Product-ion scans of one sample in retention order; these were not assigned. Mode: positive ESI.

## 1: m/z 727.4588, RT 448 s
peak(727.4572, 100)
peak(184.0714, 15)
peak(622.0258, 9)
peak(242.1317, 6)
peak(350.9401, 6)
peak(524.2868, 6)
peak(124.0799, 5)
peak(342.3291, 5)
peak(275.2513, 4)
peak(383.2560, 4)

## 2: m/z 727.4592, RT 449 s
peak(727.4598, 100)
peak(184.0737, 9)
peak(383.2292, 6)
peak(200.1005, 5)
peak(724.5206, 5)
peak(445.1726, 4)
peak(461.6618, 4)
peak(503.7271, 4)
peak(664.8074, 4)
peak(242.1630, 4)

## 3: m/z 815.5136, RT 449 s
peak(815.5124, 100)
peak(419.1793, 16)
peak(184.0749, 6)
peak(314.1083, 6)
peak(594.2775, 6)
peak(164.1189, 5)
peak(104.1052, 5)
peak(627.0183, 5)
peak(233.1130, 5)
peak(333.0369, 5)

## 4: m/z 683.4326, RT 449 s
peak(683.4323, 100)
peak(184.0758, 9)
peak(528.7399, 5)
peak(611.5024, 5)
peak(622.0310, 5)
peak(158.0595, 5)
peak(163.1108, 5)
peak(346.0883, 4)
peak(331.8685, 4)
peak(452.8180, 4)

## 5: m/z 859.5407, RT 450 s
peak(859.5427, 100)
peak(184.0710, 20)
peak(562.7309, 16)
peak(465.9643, 15)
peak(177.1779, 14)
peak(648.8735, 14)
peak(104.1092, 13)
peak(164.1062, 13)
peak(557.6578, 13)
peak(498.3014, 12)

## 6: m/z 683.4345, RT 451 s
peak(683.4351, 100)
peak(640.2872, 4)
peak(639.2815, 4)
peak(438.3214, 3)
peak(279.0617, 3)
peak(641.2933, 3)
peak(482.2445, 3)
peak(280.9933, 3)
peak(299.0284, 3)
peak(386.0280, 3)

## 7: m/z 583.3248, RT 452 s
peak(155.0123, 100)
peak(477.2275, 50)
peak(184.0749, 45)
peak(341.3062, 37)
peak(285.9612, 24)
peak(459.2256, 23)
peak(342.3061, 22)
peak(188.1128, 22)
peak(98.9903, 19)
peak(520.2719, 18)

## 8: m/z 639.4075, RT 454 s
peak(639.4077, 100)
peak(184.0731, 21)
peak(185.0777, 4)
peak(125.0024, 3)
peak(553.2944, 3)
peak(599.9568, 2)
peak(442.2667, 1)
peak(308.9793, 1)
peak(329.0136, 1)
peak(530.7134, 1)

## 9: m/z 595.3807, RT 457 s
peak(595.3799, 100)
peak(184.0739, 2)
peak(200.1034, 1)
peak(104.1082, 1)
peak(243.1263, 1)
peak(287.1443, 1)
peak(227.1290, 1)
peak(448.5374, 1)
peak(185.0730, 1)
peak(199.0961, 1)

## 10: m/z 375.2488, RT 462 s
peak(375.2503, 100)
peak(227.0589, 15)
peak(245.0699, 10)
peak(308.9442, 5)
peak(166.0697, 5)
peak(127.0354, 4)
peak(179.0048, 4)
peak(194.9982, 4)
peak(212.9198, 4)
peak(331.3533, 4)

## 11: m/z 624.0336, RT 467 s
peak(622.0295, 100)
peak(540.0067, 15)
peak(558.0181, 5)
peak(477.9887, 5)
peak(393.9698, 4)
peak(475.9923, 3)
peak(455.9890, 3)
peak(415.9701, 2)
peak(541.0099, 2)
peak(624.0348, 2)

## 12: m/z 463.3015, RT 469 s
peak(294.3146, 100)
peak(312.3240, 33)
peak(463.3026, 32)
peak(448.3178, 12)
peak(155.0101, 8)
peak(392.2905, 8)
peak(295.3174, 7)
peak(98.9846, 4)
peak(313.3286, 3)
peak(136.9338, 3)

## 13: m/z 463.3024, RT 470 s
peak(294.3147, 100)
peak(463.3011, 55)
peak(312.3240, 27)
peak(155.0094, 14)
peak(448.3170, 8)
peak(392.2907, 7)
peak(295.3167, 4)
peak(98.9810, 4)
peak(337.1553, 4)
peak(142.0239, 3)

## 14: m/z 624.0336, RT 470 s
peak(622.0294, 100)
peak(540.0057, 12)
peak(477.9886, 4)
peak(393.9702, 4)
peak(558.0151, 3)
peak(455.9849, 3)
peak(415.9711, 3)
peak(475.9958, 2)
peak(624.0308, 2)
peak(541.0103, 2)

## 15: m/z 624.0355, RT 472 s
peak(622.0292, 100)
peak(540.0059, 16)
peak(477.9883, 6)
peak(558.0167, 5)
peak(475.9932, 4)
peak(393.9696, 3)
peak(624.0327, 3)
peak(413.9758, 2)
peak(455.9875, 2)
peak(415.9703, 2)

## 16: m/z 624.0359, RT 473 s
peak(622.0308, 100)
peak(540.0061, 14)
peak(477.9899, 6)
peak(558.0180, 5)
peak(393.9705, 4)
peak(475.9927, 4)
peak(455.9854, 3)
peak(413.9756, 2)
peak(624.0358, 2)
peak(541.0084, 2)

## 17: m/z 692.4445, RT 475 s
peak(184.0733, 100)
peak(539.9970, 17)
peak(519.9998, 13)
peak(622.0108, 13)
peak(622.0515, 13)
peak(248.9996, 12)
peak(172.9911, 12)
peak(237.0863, 12)
peak(484.6603, 11)
peak(550.2903, 11)

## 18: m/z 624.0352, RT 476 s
peak(622.0288, 100)
peak(540.0060, 16)
peak(477.9886, 7)
peak(558.0141, 6)
peak(475.9928, 4)
peak(393.9705, 4)
peak(455.9862, 3)
peak(624.0355, 3)
peak(415.9704, 2)
peak(413.9756, 2)

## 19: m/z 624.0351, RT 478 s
peak(622.0305, 100)
peak(540.0069, 20)
peak(477.9906, 7)
peak(558.0153, 6)
peak(393.9707, 4)
peak(455.9888, 4)
peak(475.9932, 4)
peak(624.0342, 3)
peak(415.9706, 3)
peak(413.9761, 3)

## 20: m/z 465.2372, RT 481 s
peak(465.2377, 100)
peak(294.3181, 35)
peak(409.1721, 30)
peak(463.2973, 22)
peak(295.3204, 13)
peak(437.8168, 12)
peak(404.2238, 11)
peak(448.3154, 11)
peak(386.1818, 11)
peak(219.1684, 10)

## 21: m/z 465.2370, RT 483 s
peak(465.2375, 100)
peak(409.1762, 27)
peak(294.3138, 22)
peak(463.3028, 20)
peak(161.0940, 10)
peak(199.0940, 8)
peak(416.1994, 8)
peak(303.9073, 8)
peak(398.1668, 8)
peak(235.0496, 7)

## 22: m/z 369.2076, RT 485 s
peak(119.0859, 100)
peak(107.0840, 19)
peak(183.9571, 18)
peak(135.0804, 18)
peak(133.0651, 16)
peak(309.9533, 12)
peak(169.0663, 11)
peak(192.9614, 11)
peak(327.7450, 11)
peak(92.0547, 11)

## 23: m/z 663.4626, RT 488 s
peak(663.4667, 100)
peak(184.0744, 57)
peak(185.0838, 18)
peak(104.1051, 12)
peak(267.9765, 11)
peak(489.2003, 11)
peak(608.7149, 11)
peak(622.0397, 9)
peak(264.2430, 9)
peak(369.0603, 9)

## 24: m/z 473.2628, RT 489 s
peak(473.2653, 100)
peak(339.2897, 24)
peak(134.9836, 19)
peak(209.0206, 18)
peak(168.9599, 16)
peak(396.2094, 15)
peak(245.9622, 14)
peak(379.2856, 14)
peak(176.9950, 14)
peak(195.1707, 12)

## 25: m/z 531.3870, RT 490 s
peak(531.3848, 100)
peak(224.9788, 16)
peak(433.2164, 14)
peak(233.0855, 12)
peak(207.1172, 12)
peak(150.9466, 11)
peak(288.9313, 11)
peak(252.8514, 11)
peak(168.9542, 11)
peak(469.1958, 11)

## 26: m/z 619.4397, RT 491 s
peak(540.0052, 100)
peak(477.9898, 37)
peak(619.4396, 32)
peak(558.0170, 28)
peak(455.9873, 25)
peak(415.9706, 20)
peak(393.9700, 18)
peak(475.9933, 17)
peak(184.0741, 13)
peak(413.9765, 12)

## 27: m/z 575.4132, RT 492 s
peak(575.4175, 100)
peak(184.0715, 7)
peak(262.9707, 7)
peak(456.2986, 6)
peak(419.8014, 5)
peak(105.0702, 5)
peak(276.0417, 5)
peak(335.4100, 5)
peak(149.1015, 5)
peak(433.3531, 5)

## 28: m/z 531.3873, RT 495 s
peak(531.3879, 100)
peak(475.2255, 6)
peak(349.1315, 6)
peak(501.6085, 6)
peak(372.3026, 5)
peak(223.1463, 5)
peak(395.1572, 5)
peak(239.0301, 5)
peak(413.3263, 5)
peak(431.4903, 4)

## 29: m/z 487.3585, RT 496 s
peak(487.3606, 100)
peak(229.0747, 13)
peak(119.0865, 12)
peak(318.9234, 9)
peak(449.1914, 9)
peak(178.9970, 9)
peak(269.0689, 8)
peak(339.2432, 8)
peak(188.9214, 8)
peak(145.0311, 8)

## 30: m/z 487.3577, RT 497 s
peak(487.3595, 100)
peak(184.0669, 11)
peak(183.0316, 10)
peak(111.0477, 9)
peak(338.8356, 8)
peak(308.8598, 7)
peak(441.2829, 7)
peak(188.9171, 7)
peak(475.2151, 7)
peak(297.1270, 6)

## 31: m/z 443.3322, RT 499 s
peak(443.3325, 100)
peak(252.9931, 15)
peak(327.8732, 14)
peak(288.2137, 11)
peak(269.9666, 10)
peak(305.0139, 10)
peak(376.0310, 10)
peak(276.9434, 10)
peak(232.9360, 10)
peak(310.9478, 10)

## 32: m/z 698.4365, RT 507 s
peak(184.0727, 100)
peak(511.3950, 25)
peak(515.3688, 24)
peak(639.3613, 23)
peak(171.0977, 20)
peak(347.8849, 16)
peak(493.3869, 16)
peak(695.4705, 16)
peak(107.0824, 13)
peak(512.4045, 12)

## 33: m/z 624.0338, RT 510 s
peak(622.0296, 100)
peak(540.0065, 14)
peak(558.0176, 7)
peak(477.9881, 6)
peak(393.9697, 5)
peak(475.9918, 3)
peak(624.0322, 3)
peak(455.9877, 3)
peak(413.9753, 3)
peak(541.0043, 3)

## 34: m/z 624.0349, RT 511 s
peak(622.0303, 100)
peak(540.0060, 13)
peak(477.9896, 7)
peak(558.0186, 5)
peak(455.9871, 4)
peak(475.9952, 4)
peak(393.9670, 4)
peak(624.0353, 3)
peak(413.9756, 2)
peak(415.9722, 2)

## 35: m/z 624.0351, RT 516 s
peak(622.0305, 100)
peak(540.0052, 14)
peak(477.9902, 6)
peak(558.0158, 4)
peak(475.9934, 4)
peak(393.9711, 3)
peak(455.9887, 3)
peak(413.9792, 2)
peak(541.0068, 2)
peak(415.9721, 2)

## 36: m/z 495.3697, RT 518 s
peak(322.3446, 100)
peak(303.1816, 40)
peak(285.1732, 38)
peak(340.3579, 33)
peak(323.3515, 25)
peak(267.1655, 23)
peak(476.3438, 15)
peak(184.0691, 14)
peak(341.3618, 12)
peak(240.8422, 11)

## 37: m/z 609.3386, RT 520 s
peak(609.3356, 100)
peak(494.8951, 9)
peak(437.9626, 8)
peak(540.9922, 8)
peak(147.9989, 8)
peak(439.2546, 8)
peak(482.7553, 8)
peak(193.0634, 7)
peak(350.1280, 7)
peak(370.2119, 7)

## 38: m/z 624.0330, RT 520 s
peak(622.0298, 100)
peak(540.0062, 16)
peak(477.9885, 7)
peak(558.0187, 4)
peak(393.9685, 4)
peak(455.9884, 3)
peak(475.9931, 3)
peak(624.0336, 3)
peak(413.9779, 3)
peak(415.9733, 2)

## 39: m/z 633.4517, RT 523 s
peak(633.4525, 100)
peak(184.0692, 12)
peak(455.0340, 10)
peak(460.9712, 10)
peak(438.7071, 9)
peak(374.6661, 9)
peak(489.3264, 9)
peak(470.8211, 8)
peak(291.2728, 8)
peak(338.9857, 8)

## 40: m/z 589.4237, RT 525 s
peak(589.4276, 100)
peak(201.1088, 11)
peak(386.7343, 9)
peak(457.3207, 8)
peak(466.2288, 8)
peak(315.8979, 7)
peak(385.2055, 7)
peak(104.1049, 7)
peak(218.0110, 7)
peak(393.2150, 7)

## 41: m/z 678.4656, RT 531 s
peak(184.0719, 100)
peak(678.4652, 18)
peak(185.0784, 15)
peak(519.2489, 10)
peak(676.2902, 9)
peak(547.8769, 9)
peak(570.1750, 9)
peak(226.9458, 9)
peak(149.0973, 8)
peak(216.1668, 8)

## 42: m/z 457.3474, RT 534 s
peak(457.3484, 100)
peak(260.2013, 11)
peak(237.0672, 10)
peak(414.2722, 10)
peak(174.9040, 10)
peak(167.0302, 9)
peak(195.9692, 9)
peak(266.9605, 9)
peak(109.0998, 9)
peak(136.0756, 9)

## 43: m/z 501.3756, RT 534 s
peak(501.3757, 100)
peak(354.9254, 13)
peak(204.0807, 10)
peak(478.0001, 9)
peak(172.0834, 8)
peak(141.9983, 8)
peak(465.4909, 8)
peak(268.8792, 7)
peak(203.9983, 7)
peak(239.8669, 7)

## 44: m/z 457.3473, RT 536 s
peak(457.3473, 100)
peak(342.3004, 17)
peak(218.9173, 14)
peak(162.9579, 14)
peak(256.9019, 11)
peak(392.4463, 11)
peak(135.1185, 11)
peak(418.1616, 11)
peak(213.1113, 10)
peak(337.8547, 10)

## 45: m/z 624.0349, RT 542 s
peak(622.0297, 100)
peak(540.0042, 14)
peak(477.9893, 5)
peak(558.0167, 4)
peak(475.9928, 3)
peak(455.9861, 3)
peak(393.9686, 3)
peak(624.0326, 2)
peak(413.9753, 2)
peak(415.9722, 2)

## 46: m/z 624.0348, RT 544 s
peak(622.0285, 100)
peak(540.0042, 12)
peak(477.9887, 6)
peak(558.0132, 5)
peak(455.9843, 4)
peak(393.9684, 3)
peak(624.0339, 3)
peak(475.9923, 3)
peak(413.9742, 3)
peak(541.0082, 2)

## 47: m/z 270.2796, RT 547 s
peak(270.2789, 100)
peak(166.9897, 13)
peak(191.0862, 9)
peak(141.9893, 9)
peak(102.0906, 8)
peak(230.1390, 8)
peak(165.0741, 8)
peak(110.9749, 8)
peak(186.1880, 8)
peak(156.0545, 8)

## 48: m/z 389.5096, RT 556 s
peak(343.1942, 100)
peak(361.2079, 22)
peak(344.1970, 16)
peak(183.0268, 15)
peak(149.0240, 10)
peak(362.2065, 10)
peak(302.1093, 9)
peak(150.0983, 9)
peak(208.9229, 8)
peak(151.0042, 8)

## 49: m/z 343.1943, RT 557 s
peak(343.1942, 100)
peak(201.0448, 17)
peak(107.0848, 13)
peak(123.0081, 10)
peak(165.0202, 10)
peak(166.0296, 10)
peak(97.1057, 9)
peak(136.0388, 9)
peak(214.1270, 8)
peak(223.0628, 8)

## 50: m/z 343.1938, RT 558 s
peak(343.1922, 100)
peak(337.2043, 16)
peak(153.0232, 12)
peak(319.1882, 11)
peak(321.2432, 11)
peak(159.0472, 9)
peak(155.0017, 9)
peak(137.0247, 8)
peak(168.0143, 8)
peak(171.0370, 8)

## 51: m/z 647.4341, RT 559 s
peak(343.1929, 100)
peak(361.2038, 23)
peak(344.1958, 16)
peak(362.2067, 9)
peak(327.2162, 7)
peak(367.1967, 4)
peak(345.1956, 4)
peak(629.4604, 4)
peak(329.2110, 3)
peak(645.3173, 2)

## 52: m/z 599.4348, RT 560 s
peak(337.2038, 100)
peak(319.1939, 52)
peak(338.2090, 23)
peak(320.1971, 17)
peak(355.2159, 12)
peak(497.2773, 6)
peak(360.2191, 5)
peak(303.2142, 3)
peak(567.2883, 3)
peak(541.1442, 2)

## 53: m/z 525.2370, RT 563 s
peak(525.2362, 100)
peak(341.3022, 16)
peak(408.0298, 13)
peak(391.1606, 12)
peak(102.9852, 10)
peak(376.8312, 10)
peak(184.0715, 9)
peak(156.8880, 9)
peak(267.8883, 9)
peak(283.9597, 9)

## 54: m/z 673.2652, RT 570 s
peak(673.2673, 100)
peak(671.4066, 15)
peak(516.7316, 11)
peak(542.2050, 10)
peak(300.0681, 10)
peak(336.8647, 10)
peak(159.0065, 10)
peak(177.9255, 10)
peak(233.8061, 9)
peak(429.9981, 9)

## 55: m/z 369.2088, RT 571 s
peak(369.2098, 100)
peak(337.9688, 15)
peak(110.9788, 15)
peak(158.0251, 14)
peak(318.1632, 14)
peak(207.0284, 14)
peak(100.9735, 13)
peak(289.2223, 13)
peak(205.0715, 13)
peak(336.9561, 13)

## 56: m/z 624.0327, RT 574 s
peak(622.0303, 100)
peak(540.0057, 14)
peak(558.0173, 6)
peak(477.9899, 5)
peak(475.9946, 4)
peak(393.9703, 3)
peak(455.9879, 3)
peak(624.0322, 2)
peak(413.9789, 2)
peak(331.9545, 2)

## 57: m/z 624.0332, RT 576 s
peak(622.0294, 100)
peak(540.0045, 13)
peak(477.9901, 5)
peak(558.0158, 5)
peak(475.9922, 3)
peak(413.9792, 3)
peak(624.0340, 3)
peak(393.9708, 3)
peak(455.9880, 3)
peak(331.9539, 2)

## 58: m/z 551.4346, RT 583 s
peak(331.2138, 100)
peak(295.1952, 94)
peak(313.2051, 92)
peak(257.2511, 23)
peak(332.2178, 19)
peak(296.1985, 18)
peak(314.2083, 17)
peak(378.3939, 15)
peak(294.2284, 11)
peak(376.3977, 11)

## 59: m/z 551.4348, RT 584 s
peak(331.2141, 100)
peak(313.2041, 94)
peak(295.1939, 85)
peak(257.2483, 32)
peak(119.0867, 29)
peak(349.2280, 27)
peak(314.2064, 25)
peak(377.4007, 22)
peak(285.2280, 18)
peak(332.2151, 17)

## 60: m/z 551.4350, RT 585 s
peak(331.2155, 100)
peak(313.2052, 62)
peak(295.1950, 54)
peak(332.2165, 47)
peak(119.0875, 40)
peak(314.2091, 27)
peak(419.1861, 25)
peak(377.4012, 25)
peak(285.2395, 24)
peak(285.1084, 24)

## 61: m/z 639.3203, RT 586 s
peak(639.3233, 100)
peak(353.1879, 53)
peak(583.2601, 48)
peak(354.1919, 23)
peak(584.2640, 22)
peak(175.0127, 20)
peak(313.2111, 15)
peak(377.0856, 15)
peak(297.1175, 14)
peak(147.0204, 14)

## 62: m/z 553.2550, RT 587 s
peak(553.2551, 100)
peak(313.2017, 14)
peak(331.2209, 11)
peak(419.1833, 9)
peak(349.1832, 6)
peak(313.3612, 6)
peak(286.1105, 5)
peak(302.9956, 5)
peak(120.0944, 5)
peak(105.0353, 5)

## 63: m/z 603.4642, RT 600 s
peak(339.2192, 100)
peak(321.2075, 51)
peak(357.2298, 33)
peak(340.2238, 18)
peak(322.2157, 11)
peak(358.2286, 5)
peak(323.1093, 3)
peak(363.2423, 3)
peak(341.2160, 2)
peak(380.2434, 2)

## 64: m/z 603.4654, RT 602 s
peak(339.2207, 100)
peak(321.2105, 51)
peak(357.2300, 34)
peak(340.2226, 24)
peak(358.2345, 15)
peak(322.2113, 14)
peak(380.2499, 10)
peak(362.2327, 7)
peak(363.2377, 5)
peak(323.2155, 4)

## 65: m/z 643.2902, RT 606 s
peak(643.2892, 100)
peak(371.2254, 8)
peak(389.2371, 4)
peak(501.1292, 4)
peak(623.3068, 4)
peak(321.2147, 4)
peak(337.2767, 4)
peak(376.2125, 4)
peak(546.0987, 4)
peak(191.1788, 3)

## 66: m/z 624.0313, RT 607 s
peak(622.0284, 100)
peak(621.3094, 20)
peak(540.0051, 15)
peak(622.3124, 12)
peak(477.9877, 6)
peak(558.0135, 5)
peak(475.9926, 4)
peak(565.2441, 3)
peak(413.9761, 3)
peak(433.1517, 3)

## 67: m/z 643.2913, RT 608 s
peak(643.2913, 100)
peak(468.7904, 5)
peak(531.2546, 5)
peak(633.4225, 4)
peak(137.0921, 4)
peak(375.1645, 4)
peak(357.0585, 3)
peak(372.0942, 3)
peak(391.1687, 3)
peak(436.7636, 3)

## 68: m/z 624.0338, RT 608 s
peak(622.0294, 100)
peak(621.3112, 15)
peak(540.0056, 15)
peak(622.3159, 10)
peak(477.9904, 8)
peak(558.0176, 5)
peak(455.9865, 5)
peak(393.9698, 4)
peak(433.1536, 4)
peak(475.9922, 3)

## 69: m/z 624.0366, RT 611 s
peak(622.0309, 100)
peak(540.0073, 11)
peak(477.9887, 4)
peak(558.0160, 4)
peak(475.9939, 3)
peak(393.9711, 3)
peak(624.0322, 3)
peak(413.9793, 2)
peak(455.9875, 2)
peak(541.0100, 2)

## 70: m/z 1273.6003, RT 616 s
peak(637.3043, 100)
peak(581.2412, 42)
peak(638.3073, 37)
peak(582.2433, 14)
peak(639.3102, 7)
peak(525.1785, 5)
peak(583.2484, 2)
peak(393.0865, 2)
peak(640.3116, 1)
peak(526.1841, 1)

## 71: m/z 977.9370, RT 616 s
peak(659.2859, 100)
peak(660.2881, 37)
peak(661.2916, 11)
peak(637.3032, 10)
peak(581.2405, 4)
peak(638.3071, 3)
peak(700.3134, 3)
peak(582.2460, 2)
peak(701.3126, 2)
peak(677.2945, 2)

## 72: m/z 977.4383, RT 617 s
peak(659.2869, 100)
peak(660.2908, 42)
peak(637.3047, 11)
peak(661.2926, 9)
peak(581.2432, 6)
peak(638.3114, 5)
peak(700.3113, 4)
peak(639.3099, 2)
peak(659.7896, 2)
peak(677.2953, 2)

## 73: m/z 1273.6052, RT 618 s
peak(637.3036, 100)
peak(638.3088, 47)
peak(581.2402, 41)
peak(582.2443, 18)
peak(525.1840, 10)
peak(639.3090, 10)
peak(393.0775, 8)
peak(583.2485, 7)
peak(659.2922, 6)
peak(660.2867, 5)

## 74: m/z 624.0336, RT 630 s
peak(622.0304, 100)
peak(540.0056, 14)
peak(477.9886, 5)
peak(558.0185, 4)
peak(475.9926, 4)
peak(393.9691, 3)
peak(541.0075, 3)
peak(455.9878, 3)
peak(624.0352, 2)
peak(415.9724, 2)

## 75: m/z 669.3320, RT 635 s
peak(369.1843, 100)
peak(613.2691, 72)
peak(181.0246, 65)
peak(669.3304, 64)
peak(614.2762, 35)
peak(301.1552, 30)
peak(557.2073, 30)
peak(313.1198, 22)
peak(241.0592, 20)
peak(370.1873, 18)

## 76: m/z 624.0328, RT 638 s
peak(622.0294, 100)
peak(540.0057, 12)
peak(477.9870, 5)
peak(558.0170, 5)
peak(624.0345, 3)
peak(475.9929, 3)
peak(455.9882, 3)
peak(393.9712, 3)
peak(331.9509, 2)
peak(415.9712, 2)

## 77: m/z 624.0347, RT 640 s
peak(622.0302, 100)
peak(540.0069, 13)
peak(477.9891, 5)
peak(558.0181, 4)
peak(475.9912, 3)
peak(455.9873, 3)
peak(624.0311, 3)
peak(393.9717, 2)
peak(413.9757, 2)
peak(415.9728, 2)

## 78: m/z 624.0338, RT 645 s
peak(622.0295, 100)
peak(540.0055, 15)
peak(477.9883, 5)
peak(558.0148, 5)
peak(393.9709, 4)
peak(455.9883, 4)
peak(624.0328, 4)
peak(475.9916, 3)
peak(413.9776, 2)
peak(331.9532, 2)

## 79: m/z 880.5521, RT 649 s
peak(184.0732, 100)
peak(222.0866, 13)
peak(305.9688, 13)
peak(497.3322, 11)
peak(645.3230, 11)
peak(797.4125, 10)
peak(536.5081, 10)
peak(599.3958, 10)
peak(576.6281, 10)
peak(366.2141, 10)

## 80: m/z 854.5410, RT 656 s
peak(184.0731, 100)
peak(125.0028, 17)
peak(243.0866, 16)
peak(410.1902, 14)
peak(523.6994, 14)
peak(649.4257, 14)
peak(397.1906, 13)
peak(511.8439, 13)
peak(550.3435, 12)
peak(569.4496, 12)

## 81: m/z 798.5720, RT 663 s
peak(184.0737, 100)
peak(798.5611, 17)
peak(185.0762, 16)
peak(570.7222, 11)
peak(526.3162, 10)
peak(186.0815, 10)
peak(157.1098, 9)
peak(279.0709, 8)
peak(155.1478, 8)
peak(477.7608, 8)

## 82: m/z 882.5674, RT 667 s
peak(184.0726, 100)
peak(556.7835, 18)
peak(222.0858, 14)
peak(98.9824, 14)
peak(224.1041, 13)
peak(453.1946, 12)
peak(455.8040, 12)
peak(377.0477, 11)
peak(483.2013, 11)
peak(305.9853, 10)

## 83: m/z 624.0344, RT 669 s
peak(622.0305, 100)
peak(540.0068, 13)
peak(477.9901, 6)
peak(475.9937, 5)
peak(558.0187, 5)
peak(393.9717, 4)
peak(624.0361, 3)
peak(455.9855, 3)
peak(413.9745, 3)
peak(415.9710, 3)

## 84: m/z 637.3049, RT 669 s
peak(637.3046, 100)
peak(449.1497, 37)
peak(450.1562, 14)
peak(581.2367, 10)
peak(262.2410, 9)
peak(184.0729, 8)
peak(161.0938, 8)
peak(294.8988, 7)
peak(232.0112, 7)
peak(414.9739, 6)

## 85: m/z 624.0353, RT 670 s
peak(622.0306, 100)
peak(540.0051, 14)
peak(477.9897, 7)
peak(558.0168, 5)
peak(475.9922, 4)
peak(455.9864, 3)
peak(393.9725, 3)
peak(624.0352, 3)
peak(413.9753, 2)
peak(331.9526, 2)

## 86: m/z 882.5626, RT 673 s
peak(184.0725, 100)
peak(556.5215, 19)
peak(185.0798, 12)
peak(538.5220, 12)
peak(282.1089, 10)
peak(410.1999, 9)
peak(154.0891, 9)
peak(171.0725, 8)
peak(222.0882, 8)
peak(539.5375, 8)

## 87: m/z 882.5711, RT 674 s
peak(184.0732, 100)
peak(226.0858, 19)
peak(341.1279, 14)
peak(466.2237, 14)
peak(782.5801, 14)
peak(882.5703, 13)
peak(223.0993, 12)
peak(282.1075, 11)
peak(376.1829, 11)
peak(457.2303, 11)

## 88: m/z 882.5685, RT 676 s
peak(184.0721, 100)
peak(222.0872, 27)
peak(185.0808, 16)
peak(536.2984, 16)
peak(453.1901, 14)
peak(282.1065, 13)
peak(508.3959, 13)
peak(253.0190, 12)
peak(722.9850, 12)
peak(482.2084, 11)

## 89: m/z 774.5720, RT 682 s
peak(184.0734, 100)
peak(774.5679, 15)
peak(772.6074, 14)
peak(339.2953, 14)
peak(591.5717, 13)
peak(684.6251, 12)
peak(146.9859, 12)
peak(667.5024, 11)
peak(361.2802, 11)
peak(433.7445, 10)

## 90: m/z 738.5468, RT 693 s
peak(738.5467, 100)
peak(184.0735, 11)
peak(558.4844, 6)
peak(736.0399, 4)
peak(494.3059, 4)
peak(512.3209, 4)
peak(706.6553, 4)
peak(522.3154, 3)
peak(468.7429, 3)
peak(484.6808, 3)

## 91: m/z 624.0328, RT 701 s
peak(622.0302, 100)
peak(540.0062, 16)
peak(477.9894, 6)
peak(558.0161, 5)
peak(393.9693, 4)
peak(413.9748, 3)
peak(624.0333, 3)
peak(455.9862, 3)
peak(475.9915, 3)
peak(331.9536, 2)

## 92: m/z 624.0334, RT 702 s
peak(622.0306, 100)
peak(540.0070, 15)
peak(477.9914, 6)
peak(475.9946, 4)
peak(455.9858, 4)
peak(558.0155, 4)
peak(393.9715, 4)
peak(624.0327, 3)
peak(541.0095, 3)
peak(415.9739, 3)

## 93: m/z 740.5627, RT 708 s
peak(740.5593, 100)
peak(256.0257, 12)
peak(428.7401, 11)
peak(429.2924, 11)
peak(453.7664, 10)
peak(582.2383, 10)
peak(644.4442, 10)
peak(680.5085, 10)
peak(179.1090, 9)
peak(681.5318, 9)

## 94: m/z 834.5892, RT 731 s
peak(184.0739, 100)
peak(647.5987, 14)
peak(361.2649, 13)
peak(220.1771, 10)
peak(352.2766, 9)
peak(319.1157, 8)
peak(489.3482, 7)
peak(105.0740, 7)
peak(777.6038, 7)
peak(185.0773, 7)

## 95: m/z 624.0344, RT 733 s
peak(622.0300, 100)
peak(540.0059, 16)
peak(477.9910, 6)
peak(558.0153, 6)
peak(475.9938, 4)
peak(393.9703, 4)
peak(624.0329, 3)
peak(455.9877, 3)
peak(331.9514, 3)
peak(413.9733, 2)

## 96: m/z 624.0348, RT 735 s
peak(622.0300, 100)
peak(540.0074, 15)
peak(477.9898, 6)
peak(558.0144, 5)
peak(393.9682, 4)
peak(455.9892, 3)
peak(541.0085, 3)
peak(475.9936, 3)
peak(624.0332, 3)
peak(413.9762, 3)

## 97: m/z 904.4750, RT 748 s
peak(305.9788, 100)
peak(904.4792, 36)
peak(648.2681, 12)
peak(804.5494, 11)
peak(485.1628, 11)
peak(805.5590, 11)
peak(306.9833, 10)
peak(277.8953, 10)
peak(527.3533, 10)
peak(635.4575, 10)

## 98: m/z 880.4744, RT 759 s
peak(305.9803, 100)
peak(880.4740, 43)
peak(306.9799, 21)
peak(303.9784, 15)
peak(575.5076, 14)
peak(206.0542, 13)
peak(347.0095, 12)
peak(284.9938, 11)
peak(105.1103, 10)
peak(655.5037, 9)

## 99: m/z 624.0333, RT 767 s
peak(622.0289, 100)
peak(540.0067, 12)
peak(477.9884, 5)
peak(393.9704, 5)
peak(558.0154, 4)
peak(624.0347, 4)
peak(475.9908, 4)
peak(351.9582, 3)
peak(331.9509, 2)
peak(413.9752, 2)

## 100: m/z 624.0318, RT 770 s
peak(622.0282, 100)
peak(540.0063, 17)
peak(477.9878, 6)
peak(475.9908, 5)
peak(393.9689, 4)
peak(415.9692, 4)
peak(558.0153, 3)
peak(624.0313, 3)
peak(455.9888, 3)
peak(413.9761, 2)

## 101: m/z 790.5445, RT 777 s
peak(184.0723, 100)
peak(605.5472, 30)
peak(164.0045, 13)
peak(185.0752, 13)
peak(790.5343, 12)
peak(186.0812, 11)
peak(788.6144, 8)
peak(649.5065, 8)
peak(124.9998, 7)
peak(606.5546, 7)

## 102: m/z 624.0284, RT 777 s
peak(622.0278, 100)
peak(540.0034, 17)
peak(477.9879, 6)
peak(393.9685, 4)
peak(558.0133, 4)
peak(475.9908, 4)
peak(455.9891, 3)
peak(624.0267, 3)
peak(541.0023, 2)
peak(415.9713, 2)

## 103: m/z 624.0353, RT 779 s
peak(622.0273, 100)
peak(540.0033, 14)
peak(477.9845, 5)
peak(455.9868, 5)
peak(475.9891, 5)
peak(624.0317, 4)
peak(558.0132, 4)
peak(393.9695, 4)
peak(331.9521, 3)
peak(413.9720, 2)

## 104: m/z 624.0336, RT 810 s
peak(622.0305, 100)
peak(540.0055, 13)
peak(477.9881, 6)
peak(475.9966, 5)
peak(393.9702, 4)
peak(558.0157, 4)
peak(415.9750, 3)
peak(455.9918, 3)
peak(351.9612, 3)
peak(274.9351, 2)

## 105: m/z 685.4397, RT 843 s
peak(685.4410, 100)
peak(377.3517, 3)
peak(132.9882, 3)
peak(667.4617, 3)
peak(618.4847, 3)
peak(149.0549, 3)
peak(190.8962, 2)
peak(303.0665, 2)
peak(552.3303, 2)
peak(551.3157, 2)

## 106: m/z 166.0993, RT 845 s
peak(124.0879, 100)
peak(107.0590, 17)
peak(106.0675, 16)
peak(125.0915, 12)
peak(150.0725, 11)
peak(109.0780, 11)
peak(108.0474, 11)
peak(148.0747, 9)
peak(146.0815, 9)
peak(121.0830, 9)

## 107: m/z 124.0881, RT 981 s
peak(124.0867, 100)
peak(109.0754, 23)
peak(106.0648, 21)
peak(107.0600, 19)
peak(108.0547, 9)
peak(97.0879, 8)
peak(122.0936, 8)

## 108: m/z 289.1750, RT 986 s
peak(124.0866, 100)
peak(166.0965, 68)
peak(148.0862, 59)
peak(165.1129, 33)
peak(190.0981, 21)
peak(231.1203, 17)
peak(189.1116, 13)
peak(172.0862, 10)
peak(132.0726, 10)
peak(167.0998, 9)

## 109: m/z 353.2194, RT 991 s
peak(230.1391, 100)
peak(148.0871, 66)
peak(124.0876, 25)
peak(231.1422, 14)
peak(149.0890, 11)
peak(189.1156, 8)
peak(172.0837, 5)
peak(254.1407, 4)
peak(271.1750, 4)
peak(125.0914, 4)

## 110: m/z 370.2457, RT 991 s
peak(124.0872, 100)
peak(148.0878, 12)
peak(165.1114, 10)
peak(125.0902, 8)
peak(189.1112, 8)
peak(107.0599, 3)
peak(247.1666, 3)
peak(217.9618, 3)
peak(124.1179, 2)
peak(267.1398, 2)

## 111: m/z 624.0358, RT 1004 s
peak(622.0320, 100)
peak(540.0070, 14)
peak(477.9897, 6)
peak(558.0177, 5)
peak(393.9718, 4)
peak(475.9933, 3)
peak(624.0358, 3)
peak(455.9870, 3)
peak(413.9781, 2)
peak(541.0101, 2)

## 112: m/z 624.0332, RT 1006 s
peak(622.0295, 100)
peak(540.0058, 14)
peak(477.9885, 6)
peak(558.0163, 4)
peak(475.9933, 4)
peak(393.9712, 3)
peak(624.0335, 3)
peak(455.9852, 2)
peak(413.9769, 2)
peak(415.9723, 2)

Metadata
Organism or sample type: Homo sapiens
Instrument: maXis
Method: organic extract, maXis
Material: gastrointestinal mucosal biopsy or stool
Data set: Human dataset
Tags: Human, Gastrointestinal tract
